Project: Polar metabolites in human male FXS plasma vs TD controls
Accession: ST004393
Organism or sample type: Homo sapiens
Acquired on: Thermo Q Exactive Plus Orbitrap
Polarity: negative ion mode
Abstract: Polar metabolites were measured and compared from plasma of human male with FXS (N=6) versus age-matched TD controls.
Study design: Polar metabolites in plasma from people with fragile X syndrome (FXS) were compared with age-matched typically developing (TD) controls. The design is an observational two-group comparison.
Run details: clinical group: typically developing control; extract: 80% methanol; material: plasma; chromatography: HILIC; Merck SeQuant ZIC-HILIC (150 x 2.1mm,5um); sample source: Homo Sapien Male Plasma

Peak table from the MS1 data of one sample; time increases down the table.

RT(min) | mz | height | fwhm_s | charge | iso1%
15.47 | 149.054 | 7.0e4 | 32 | - | -
15.50 | 97.003 | 8.7e4 | 7 | - | -
15.50 | 103.002 | 7.4e4 | 30 | - | -
15.54 | 189.041 | 8.3e4 | 23 | - | -
15.54 | 117.045 | 7.6e4 | 58 | - | -
15.57 | 133.051 | 5.1e5 | 23 | - | -
15.57 | 185.046 | 8.4e4 | 26 | - | -
15.57 | 176.082 | 7.3e4 | 26 | - | -
15.59 | 209.934 | 7.3e4 | 55 | - | -
15.64 | 564.855 | 7.8e4 | 141 | - | -
15.66 | 131.034 | 7.8e5 | 29 | - | -
15.71 | 94.976 | 1.6e5 | 9 | - | -
15.76 | 109.003 | 7.3e4 | 6 | - | -
15.76 | 115.014 | 7.2e4 | 6 | - | -
15.79 | 133.051 | 5.2e5 | 9 | - | -
15.79 | 132.019 | 1.4e5 | 12 | - | -
15.79 | 135.067 | 1.1e5 | 46 | - | -
15.79 | 118.003 | 9.2e4 | 6 | - | -
15.79 | 95.012 | 9.1e4 | 6 | - | -
15.79 | 141.029 | 7.8e4 | 28 | - | -
15.79 | 218.068 | 7.4e4 | 12 | - | -
15.79 | 168.041 | 7.3e4 | 14 | - | -
15.79 | 123.038 | 7.0e4 | 12 | - | -
15.88 | 133.051 | 6.3e5 | 6 | - | -
15.88 | 94.003 | 2.2e5 | 25 | - | -
15.88 | 217.073 | 1.2e5 | 14 | - | -
15.88 | 142.040 | 1.2e5 | 12 | - | -
15.88 | 155.035 | 1.0e5 | 10 | - | -
15.88 | 199.073 | 9.9e4 | 7 | - | -
15.88 | 153.030 | 9.3e4 | 45 | - | -
15.88 | 170.046 | 9.2e4 | 22 | - | -
15.88 | 123.030 | 8.3e4 | 6 | - | -
15.88 | 182.046 | 8.1e4 | 14 | - | -
15.88 | 220.083 | 7.8e4 | 4 | - | -
15.88 | 192.077 | 7.6e4 | 16 | - | -
15.88 | 182.056 | 7.5e4 | 16 | - | -
15.88 | 126.019 | 7.3e4 | 12 | - | -
15.88 | 163.050 | 7.3e4 | 19 | - | -
15.88 | 180.077 | 7.1e4 | 59 | - | -
15.91 | 164.071 | 7.0e4 | 38 | - | -
15.95 | 486.878 | 2.0e5 | 103 | - | -
16.00 | 466.870 | 2.0e5 | 121 | - | -
16.03 | 133.051 | 4.5e5 | 9 | - | -
16.03 | 562.858 | 2.8e5 | 125 | 1 | 33
16.03 | 544.847 | 1.1e5 | 133 | - | -
16.05 | 485.880 | 2.7e5 | 112 | - | -
16.05 | 84.019 | 8.0e4 | 23 | - | -
16.06 | 640.836 | 8.1e4 | 103 | - | -
16.07 | 93.000 | 7.1e4 | 13 | - | -
16.15 | 94.976 | 1.6e5 | 17 | - | -
16.17 | 133.051 | 4.1e5 | 6 | - | -
16.27 | 199.073 | 1.1e5 | 13 | - | -
16.27 | 170.046 | 8.7e4 | 17 | - | -
16.27 | 155.035 | 8.2e4 | 7 | - | -
16.27 | 182.046 | 7.0e4 | 20 | - | -
16.34 | 133.051 | 4.3e5 | 6 | - | -
